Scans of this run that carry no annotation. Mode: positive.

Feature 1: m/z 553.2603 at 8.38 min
127.0898:3 151.1474:3 187.0797:4 203.1249:3 211.0031:3 222.2179:4 255.0745:3 281.1704:3 281.9385:3 305.9068:3 309.8600:3 313.1971:4 324.3867:3 329.1897:3 352.8963:3 353.1880:3 390.1332:3 410.7820:3 415.0432:3 430.9545:4 444.8855:3 455.1745:3 469.2083:3 470.9861:3 476.2225:3 507.2804:3 520.8308:3 533.2748:3 533.3688:3 546.2744:3 549.8854:3 550.8659:3 551.1976:3 551.3519:13 551.5107:3 553.2579:100

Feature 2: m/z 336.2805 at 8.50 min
98.9750:9 129.9849:8 131.0057:8 132.9905:21 135.0068:10 165.8722:10 178.1295:10 187.1399:20 196.1404:10 205.1498:11 230.8600:8 230.9477:7 259.2751:7 263.1931:11 281.2187:10 282.2097:8 289.2475:8 293.2182:8 299.2235:7 299.2840:7 308.2231:10 317.3109:26 318.3079:8 333.1961:7 336.2784:100

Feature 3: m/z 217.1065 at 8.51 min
107.0885:7 131.0007:20 138.9451:8 143.0928:8 174.1471:6 175.1229:5 178.1311:35 187.1350:45 196.1399:22 197.1423:5 205.1507:9 215.1244:10 217.1052:100

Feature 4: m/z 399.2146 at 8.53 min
65.9925:3 142.0615:2 157.0847:2 169.9886:3 207.1389:2 253.1747:3 262.9286:3 272.0752:2 279.2023:3 281.2184:5 284.8474:2 297.2122:2 299.1815:3 299.2263:5 308.8631:2 312.2301:2 333.2109:2 336.2696:3 338.8402:2 339.2923:6 341.2698:3 347.1333:3 351.1086:3 355.2509:9 357.1609:2 362.6943:2 363.1816:2 371.2976:2 373.1907:3 373.2697:4 374.1063:2 377.1536:3 389.3091:2 396.2076:3 397.2287:4 399.2126:100

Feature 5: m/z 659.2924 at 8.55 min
117.0927:6 226.9530:5 239.1306:9 265.9640:6 267.1891:6 271.0843:5 283.9441:7 293.2245:8 293.7735:6 297.0574:7 336.9921:7 339.0925:7 339.2859:100 340.2892:42 341.2948:12 343.1824:8 345.1481:6 362.9394:6 420.8919:6 430.9012:5 459.8321:6 475.8018:6 510.2572:7 524.8178:6 524.9227:6 543.2974:7 571.0215:6 579.2740:6 580.1558:7 592.7931:6 606.3700:5 610.8035:5 655.3291:6 656.4249:6 657.3181:5 657.3632:21

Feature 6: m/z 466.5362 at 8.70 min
167.1765:3 214.1600:3 226.9690:3 231.0257:3 242.2808:2 262.9202:3 265.9587:3 271.3197:3 291.7535:3 325.0929:3 329.2616:3 335.2546:3 341.0076:3 350.1458:3 353.3148:3 361.3810:4 379.9247:4 421.3403:3 422.0515:3 423.2094:6 427.0627:3 438.8065:3 440.9938:3 455.2037:4 463.2805:5 463.3367:3 463.7230:4 463.7737:4 464.3003:6 466.5347:100

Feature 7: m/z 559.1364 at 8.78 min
109.0683:7 145.0133:7 179.1091:8 181.2115:9 216.9159:9 225.0606:6 226.9486:7 288.9279:7 289.9283:6 305.1691:9 307.8528:7 323.1732:8 354.0756:6 356.9312:6 364.9281:7 377.8647:7 386.3065:7 392.3147:8 400.3300:7 429.0732:8 431.0998:6 434.1382:8 453.3936:9 462.6662:6 470.8271:7 479.2510:6 507.8058:7 515.8746:7 531.8539:9 536.3431:6 545.2990:6 556.6931:6 557.3180:5 557.3575:10 559.1320:100

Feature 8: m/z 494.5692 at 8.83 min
97.0618:6 109.0998:6 133.1007:6 139.1071:7 140.0829:5 177.1065:7 195.1300:6 220.9310:6 226.9464:12 233.1154:5 251.1708:5 259.8973:5 260.0674:7 270.3145:5 283.1736:6 288.9247:12 295.0510:5 303.9613:9 369.8454:6 383.2110:6 393.2640:8 424.9197:6 446.3527:5 461.7294:8 463.2722:6 465.2386:6 491.2284:6 491.2719:5 492.3450:7 492.5504:8 494.5670:100

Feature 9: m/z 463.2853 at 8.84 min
188.0996:47 226.9530:46 313.2753:42 348.2836:34 393.2080:48 438.5161:50 460.3149:38 461.2206:34 461.3629:59 463.2912:100

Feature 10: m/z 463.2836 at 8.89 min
185.9981:72 257.9052:60 262.9283:51 269.9583:100 310.9158:79 311.2072:58 328.9411:51 367.8194:57 378.1355:59 384.8254:47 393.2102:66 415.1871:46 437.6951:53 460.2805:49 461.3186:54

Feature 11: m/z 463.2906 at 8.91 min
158.9607:85 277.2994:85 295.1223:81 327.9236:96 355.9764:100 363.2529:98 461.3716:87

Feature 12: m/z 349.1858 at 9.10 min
198.9913:6 286.1255:6 300.9193:6 329.2341:8 331.1400:7 331.2595:5 347.1389:13 347.1741:5 347.2745:5 349.1857:100

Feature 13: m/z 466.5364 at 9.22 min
127.0766:4 141.1638:4 187.0692:3 214.2508:3 225.1234:3 226.9538:4 242.2883:3 243.0399:3 264.9331:3 265.9654:5 266.9616:3 306.2208:3 335.2957:3 342.2446:4 353.9820:3 385.2317:3 404.3701:3 419.3829:3 433.7486:3 437.2624:4 445.3650:4 462.0030:3 462.4352:3 463.2997:10 463.7752:10 464.2874:3 464.3869:2 466.5363:100

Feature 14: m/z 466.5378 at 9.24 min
113.0282:3 129.9963:4 131.0809:4 162.9071:4 172.0915:3 197.9760:3 242.2989:3 259.9229:3 264.1270:3 265.9588:7 271.1533:3 271.9896:3 274.1009:3 303.0597:3 306.3009:3 308.1078:4 308.8034:3 341.0490:3 379.2045:4 395.2214:3 398.4765:3 411.1377:3 414.8426:3 418.8572:3 440.8320:3 443.3009:3 444.2400:3 444.8233:3 463.1544:3 463.2785:18 463.7888:5 464.2930:10 464.4151:3 466.5361:100

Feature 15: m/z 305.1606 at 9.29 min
129.9916:7 130.0824:6 135.1218:10 149.0238:5 192.9368:8 302.8861:7 303.1047:16 303.1401:10 303.2291:5 305.1573:100

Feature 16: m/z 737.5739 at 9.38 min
158.9660:5 160.9722:5 230.9296:5 259.9486:6 262.8930:8 265.9286:5 298.0258:7 314.2729:5 342.2151:5 349.1830:7 356.2661:5 385.2395:5 430.9057:8 459.3503:6 466.5100:5 469.3429:6 526.2144:5 656.4816:6 667.3419:6 721.4951:5 737.5678:100

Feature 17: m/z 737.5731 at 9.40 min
158.9698:8 226.9593:4 243.9378:3 255.2057:3 293.9857:3 352.8975:3 362.9278:3 380.3028:3 385.2373:2 411.2716:2 430.9016:6 432.2749:3 434.8982:4 438.1958:3 456.8463:3 494.1933:3 530.8868:3 534.8608:4 552.8315:3 576.8063:3 583.2917:3 592.2615:4 606.9057:3 634.8839:3 647.4523:3 651.0884:2 668.9222:3 672.1122:3 683.4439:3 715.8330:3 723.4357:4 725.3105:3 734.6183:4 735.4431:3 735.4931:3 737.5699:100

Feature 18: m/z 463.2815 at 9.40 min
158.9662:48 162.9074:45 215.9676:47 226.9580:40 242.2776:42 259.9522:50 313.1770:40 327.9642:39 328.9272:39 375.1929:39 380.8618:35 385.2401:45 386.2603:50 393.2150:46 421.2441:50 421.3299:47 427.3607:46 445.3195:36 461.2340:43 461.3879:43 463.2850:100

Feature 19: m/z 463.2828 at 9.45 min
158.9638:35 204.0962:27 209.0159:35 226.9569:22 243.0737:32 289.1287:37 376.8822:32 385.2428:25 403.2137:31 460.3056:29 460.3397:27 461.2027:29 461.4012:35 463.2821:100

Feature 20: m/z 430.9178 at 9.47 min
108.8835:7 149.0237:9 158.9669:12 160.9669:9 226.9527:100 227.9588:13 228.9555:7 294.2067:8 303.0419:7 303.0696:8 311.2928:6 362.9324:11 363.1960:7 363.9435:7 365.1329:9 365.2661:8 374.2710:9 375.8282:7 397.2255:9 401.8082:7 405.1623:6 411.2098:11 415.2383:6 416.2498:9 427.2565:7 428.4215:7 428.7223:7 429.1650:13 429.2617:8 429.3109:23

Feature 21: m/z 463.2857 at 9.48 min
107.0884:26 141.1568:20 144.0943:29 172.9880:23 220.0958:22 283.2602:21 325.2297:20 329.1790:25 330.9181:20 379.1304:20 393.2004:32 452.2885:28 461.1343:21 461.2925:26 463.2812:100

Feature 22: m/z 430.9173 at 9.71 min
109.1017:8 122.1071:10 127.1100:7 142.0849:8 150.1288:9 158.9641:14 177.1062:8 213.1363:8 213.9710:8 226.8763:10 226.9522:100 227.9568:10 228.9464:6 293.8619:7 294.9460:9 298.0527:8 311.2945:12 320.8691:10 323.1083:12 327.1779:7 343.1725:7 358.3078:15 361.2452:10 362.9191:8 367.3179:6 382.8324:7 393.2174:8 415.2570:10 422.7637:10 428.2269:12 428.3576:5 428.7303:9 429.1873:10 429.2651:10 429.3192:28

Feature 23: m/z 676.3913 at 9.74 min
97.0459:9 176.9341:11 197.9785:9 198.9514:9 200.1462:11 217.1091:9 226.9559:18 269.9318:10 300.8907:9 320.8620:12 362.9219:9 404.9240:10 447.9047:11 459.3069:11 472.8001:9 474.8165:9 475.2546:9 505.2429:9 517.2560:9 581.4119:10 586.3587:11 602.3470:80 602.8606:9 603.3503:31 611.3934:11 630.3483:45 631.3517:34 631.4001:13 634.9119:9 642.9509:11 672.5123:15 673.3537:15 674.2892:10 674.5890:10 674.6666:11 676.3819:100

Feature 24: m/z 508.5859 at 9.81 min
171.0590:6 176.9553:5 187.0961:5 199.0638:5 213.0695:5 221.1335:5 226.9560:5 251.0884:5 254.2854:4 265.7854:5 304.0718:6 306.8916:6 314.2442:5 323.3302:6 377.2146:6 391.3727:5 438.2378:7 439.1657:5 443.8327:6 447.2438:6 447.8164:5 471.7993:5 475.7321:6 486.7693:5 492.5165:5 492.5474:6 499.3602:5 505.8249:7 508.5833:100

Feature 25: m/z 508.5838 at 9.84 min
134.0734:7 163.1456:7 165.0884:6 171.0666:7 195.1017:7 201.0735:6 211.2458:7 226.9540:6 283.2699:7 284.3194:7 306.8890:13 308.8971:6 322.8684:9 325.0607:7 341.1989:7 435.2307:8 437.2371:7 438.2314:6 443.2495:6 471.4481:6 483.2798:8 486.2683:10 491.5535:7 493.5500:7 505.1441:6 506.3503:11 506.5081:6 508.5775:100

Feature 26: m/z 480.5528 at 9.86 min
99.0442:5 133.0867:5 156.9496:7 165.8771:5 198.0932:6 209.0417:6 223.1326:5 227.1551:5 239.9589:8 242.2984:6 256.2997:5 257.3011:6 270.3242:6 271.3199:5 277.1501:8 283.2711:8 290.3447:5 301.1737:7 320.8726:6 323.1905:6 441.2890:5 465.7485:5 477.2784:7 477.3350:5 477.3915:7 478.1615:5 480.5506:100

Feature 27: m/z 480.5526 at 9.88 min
141.1305:5 228.2665:5 256.2903:5 312.8065:6 327.9453:4 343.7849:4 349.1751:5 351.1937:5 377.1064:5 381.3503:5 411.3471:5 413.4286:6 414.7245:5 432.8781:6 478.5419:4 480.5476:100

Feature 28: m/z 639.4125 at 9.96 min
109.1039:9 158.9785:7 200.1184:9 242.9251:7 255.2275:7 256.9665:8 257.1963:9 265.9653:14 282.2800:9 300.8705:8 313.1906:8 364.9319:6 375.2501:7 393.2061:6 404.9145:7 435.0345:7 489.3861:7 553.3016:6 554.3008:7 569.3215:11 585.2342:7 592.3090:7 637.1615:7 637.2922:6 637.3640:7 639.4092:100

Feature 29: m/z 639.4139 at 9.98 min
129.9872:6 132.9882:6 135.0086:6 158.9614:9 164.1261:7 198.9572:6 226.9533:15 301.1777:7 305.1941:6 310.2003:7 327.2359:6 362.9218:7 363.9326:6 371.1208:8 373.7364:8 405.1187:8 427.2858:9 430.9264:10 433.8645:6 493.3653:6 498.9004:8 499.8896:6 536.3568:6 539.0936:7 553.2844:7 554.9522:6 556.1954:7 569.3054:11 570.3278:7 571.3376:7 591.2789:11 634.4564:8 634.7121:6 636.6239:8 637.3773:9 639.4072:100

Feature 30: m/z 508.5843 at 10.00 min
140.1561:3 154.0240:4 158.9634:3 159.9788:3 174.9386:3 225.8256:3 226.9516:4 227.0116:4 232.1227:4 256.3038:3 257.3048:4 266.9746:3 270.3149:5 283.2639:3 287.1089:3 306.9016:4 307.9003:3 308.8838:3 311.1932:4 327.1355:3 353.2821:5 373.1711:3 438.2265:3 442.0070:3 442.2079:3 449.8197:3 454.4792:3 466.5658:3 470.3738:3 505.3332:4 505.4003:3 506.0493:3 506.3672:3 506.5150:3 508.5808:100

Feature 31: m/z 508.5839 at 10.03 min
186.0797:4 226.9480:5 226.9787:3 232.1350:3 265.9514:3 280.3041:4 283.1736:3 305.0032:4 327.2002:6 346.6698:3 353.8286:3 367.2817:4 382.2065:4 427.3561:3 437.2321:3 438.2453:3 441.2702:3 446.8070:3 450.2380:3 460.1698:3 465.3717:3 468.9378:3 477.2709:3 505.3400:4 505.3975:3 506.3227:4 506.5690:3 506.6810:3 507.0036:3 508.5817:100

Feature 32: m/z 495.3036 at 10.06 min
158.9616:4 221.9128:3 223.0973:4 226.9550:11 238.2636:3 250.0837:3 271.3073:3 279.9142:3 285.7817:4 288.8584:3 288.9226:4 292.8602:3 322.0685:3 357.1343:3 362.9234:3 381.9067:3 395.2293:3 407.1964:3 409.1465:5 414.2549:4 419.2646:3 439.3623:3 447.8380:3 457.3518:3 459.4142:3 476.3311:3 479.5386:3 487.4112:3 489.8132:4 492.3072:2 492.5525:5 492.7909:3 493.3317:3 493.5497:4 495.2997:100

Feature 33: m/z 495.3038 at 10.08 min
184.1028:2 185.8840:1 208.8808:1 214.1428:2 216.9215:1 226.9518:14 231.0835:1 271.3069:1 272.3190:1 294.9330:3 327.2428:1 351.2234:2 362.6689:2 362.9305:2 373.7129:1 419.2518:1 424.8123:1 425.2062:1 426.7754:1 437.2284:1 439.4076:1 451.7921:1 452.0549:1 461.7842:2 462.2719:1 463.7802:1 464.2767:2 491.2187:1 492.2974:2 492.5497:1 492.7977:1 493.3119:2 493.5521:2 493.7849:2 495.2997:100

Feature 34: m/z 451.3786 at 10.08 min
179.1036:7 179.1808:8 227.2002:6 266.9319:6 317.2360:8 324.8135:7 385.1412:7 387.2383:7 393.2135:8 393.3082:9 404.3094:8 413.2673:12 414.2759:7 419.2600:7 449.2035:5 449.2790:7 451.3736:100

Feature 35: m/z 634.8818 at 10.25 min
158.9655:28 226.9521:100 252.8717:10 263.1701:9 265.1692:10 294.9382:8 295.1017:10 337.1124:8 350.2915:11 359.7450:9 362.9275:78 363.9309:16 422.8823:8 423.2466:7 430.8512:8 430.9103:77 431.9158:7 432.9173:7 464.3880:8 468.2087:8 469.9242:8 471.0121:8 498.9049:25 499.9007:11 521.2146:11 521.2488:8 524.2248:7 569.3092:12 570.3052:8 591.3155:10 592.8700:9 598.8992:7 615.9736:7 618.4396:12 631.3349:12 632.3868:9

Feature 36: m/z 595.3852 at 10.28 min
155.0661:8 158.9622:6 174.0866:6 184.8882:8 226.9522:13 257.1705:5 284.8839:5 290.1212:4 293.1700:4 308.9081:4 313.9305:5 315.1906:5 320.8907:5 327.1422:5 346.9696:4 362.9291:6 379.9060:7 388.8806:5 430.9095:9 458.8424:5 471.2414:5 509.1743:5 525.2909:13 526.2930:14 526.8258:4 527.2873:5 544.4902:5 556.8947:5 577.0917:5 579.3793:5 588.3964:6 592.4211:6 593.3584:4 593.4111:11 593.6898:5 595.3854:100

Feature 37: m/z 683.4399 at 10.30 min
129.9850:7 130.0054:6 151.0742:8 155.0334:11 168.8616:8 175.1071:6 179.1731:7 204.9162:7 226.9593:17 251.1929:7 252.8766:9 253.8780:6 260.8864:7 262.9284:10 264.9331:7 282.2968:7 294.9331:8 311.2740:7 318.9225:6 320.8668:6 416.8638:8 442.8541:6 446.8699:8 481.8951:8 483.7581:7 506.1792:7 506.3628:9 537.9207:7 559.5614:7 573.0450:7 578.6903:7 613.3384:18 614.3372:7 664.4197:8 681.4279:7 683.4314:100

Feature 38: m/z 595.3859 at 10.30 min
158.9660:7 173.0799:8 226.9522:8 246.1057:7 253.8812:7 262.0997:8 282.9391:8 294.9429:8 320.8697:9 347.1702:7 362.9159:8 362.9538:7 377.1726:9 388.8441:16 457.3945:7 457.8427:6 462.1919:6 462.8779:6 478.9200:8 482.0131:8 498.2136:7 506.6047:11 510.2577:8 513.1885:7 524.3578:7 524.8206:8 525.2848:7 526.2893:7 537.6392:7 592.4016:11 593.3851:11 593.4452:6 593.6467:8 595.3820:100

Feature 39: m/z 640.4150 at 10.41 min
122.0986:18 222.9342:14 226.9497:24 255.2342:13 265.9581:13 283.2744:14 301.1816:13 312.3111:18 317.1696:19 336.9234:14 432.9413:13 437.3045:15 439.1752:13 456.7909:15 513.2703:15 551.3442:12 557.2670:12 557.8121:13 569.3054:10 570.3087:20 607.8669:13 618.9329:15 637.3851:22 637.4587:22 637.5091:14 638.3835:18 638.4894:13 638.5591:13 640.4118:100

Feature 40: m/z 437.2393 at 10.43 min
141.1260:5 171.1035:7 184.8924:6 185.8815:5 240.9223:8 288.9227:6 301.2123:5 320.8770:7 353.1175:5 357.1456:6 372.1569:7 435.1817:7 437.2347:100

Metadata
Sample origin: Cyanobacteria
Mass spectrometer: maXis
Preparation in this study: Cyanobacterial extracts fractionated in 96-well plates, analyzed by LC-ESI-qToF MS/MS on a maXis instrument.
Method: LC-ESI-qToF MS/MS, maXis
Data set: Cyanobacteria
Accession: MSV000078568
